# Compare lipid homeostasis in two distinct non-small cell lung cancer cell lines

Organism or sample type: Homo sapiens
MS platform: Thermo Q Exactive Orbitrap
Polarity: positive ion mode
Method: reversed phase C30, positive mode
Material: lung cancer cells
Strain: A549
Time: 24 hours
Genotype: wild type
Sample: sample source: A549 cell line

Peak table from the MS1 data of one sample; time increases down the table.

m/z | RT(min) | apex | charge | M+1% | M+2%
382.3159 | 17.08 | 2.2e5 | - | - | -
699.6395 | 17.08 | 2.2e5 | - | - | -
755.5916 | 17.08 | 2.1e5 | - | - | -
691.5473 | 17.08 | 2.0e5 | - | - | -
725.7321 | 17.08 | 2.0e5 | - | - | -
738.5637 | 17.10 | 6.6e5 | - | - | -
752.5198 | 17.10 | 5.7e5 | 1 | 43 | -
765.5848 | 17.10 | 4.3e5 | - | - | -
824.6288 | 17.10 | 2.4e5 | - | - | -
741.5305 | 17.13 | 7.2e5 | - | - | -
773.5807 | 17.13 | 5.1e5 | - | - | -
813.5942 | 17.15 | 1.2e6 | - | - | -
812.5881 | 17.15 | 1.1e6 | - | - | -
770.5697 | 17.15 | 5.7e5 | - | - | -
733.5822 | 17.15 | 4.5e5 | - | - | -
735.5920 | 17.15 | 3.8e5 | - | - | -
722.6393 | 17.17 | 1.4e6 | - | - | -
386.3415 | 17.17 | 1.2e6 | 1 | 36 | -
773.7245 | 17.17 | 9.9e5 | - | - | -
799.7381 | 17.17 | 5.6e5 | - | - | -
1406.1438 | 17.18 | 8.0e5 | 1 | 79 | 41
570.5478 | 17.18 | 3.2e5 | - | - | -
401.3522 | 17.20 | 5.4e5 | - | - | -
1411.1713 | 17.20 | 3.7e5 | - | - | -
734.6935 | 17.21 | 1.3e6 | - | - | -
1392.2228 | 17.21 | 3.8e5 | 1 | 123 | -
690.6396 | 17.21 | 3.0e5 | - | - | -
1370.2425 | 17.22 | 9.5e5 | 1 | 108 | 63
859.6834 | 17.22 | 8.8e5 | - | - | -
403.3680 | 17.22 | 5.6e5 | - | - | -
1350.2729 | 17.22 | 5.6e5 | - | - | -
772.6909 | 17.22 | 5.2e5 | - | - | -
861.6125 | 17.22 | 2.5e5 | - | - | -
246.9816 | 17.22 | 2.3e5 | - | - | -
300.8906 | 17.22 | 2.2e5 | - | - | -
738.7451 | 17.24 | 1.1e6 | 1 | 57 | -
724.7286 | 17.24 | 1.1e6 | 1 | 52 | -
733.6273 | 17.24 | 8.7e5 | - | - | -
775.7405 | 17.24 | 7.8e5 | 1 | 72 | -
760.7225 | 17.24 | 7.7e5 | - | - | -
